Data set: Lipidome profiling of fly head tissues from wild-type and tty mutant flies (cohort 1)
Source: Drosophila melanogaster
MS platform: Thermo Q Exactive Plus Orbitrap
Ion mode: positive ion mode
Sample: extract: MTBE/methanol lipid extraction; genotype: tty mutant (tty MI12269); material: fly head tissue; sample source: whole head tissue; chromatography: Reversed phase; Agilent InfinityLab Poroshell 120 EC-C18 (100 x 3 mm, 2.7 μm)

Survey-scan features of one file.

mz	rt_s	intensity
336.326	763	6.5e4
331.002	763	5.9e4
419.429	763	5.8e4
743.443	763	5.2e4
813.546	764	1.2e5
395.349	764	4.2e5
737.514	764	1.9e5
569.305	764	1.1e5
760.493	764	9.6e4
331.299	764	8.3e4
893.594	764	7.3e4
757.547	765	4.4e5
645.496	765	4.0e5
675.507	765	3.3e5
418.425	765	1.8e5
777.523	765	1.8e5
535.300	765	1.7e5
551.294	765	1.6e5
801.941	765	1.1e5
842.575	765	1.0e5
361.184	765	6.3e4
435.314	765	5.9e4
742.478	765	9.7e4
649.901	765	9.6e4
615.535	765	8.4e4
501.390	766	1.4e5
893.482	766	1.1e5
825.549	766	9.5e4
362.339	766	9.3e4
580.529	766	6.6e4
395.331	766	3.1e5
367.227	766	1.6e5
892.591	766	1.3e5
374.399	766	1.1e5
635.901	766	1.1e5
638.433	766	1.0e5
759.475	766	9.6e4
749.533	767	2.6e5
533.884	767	1.5e5
526.410	767	1.4e5
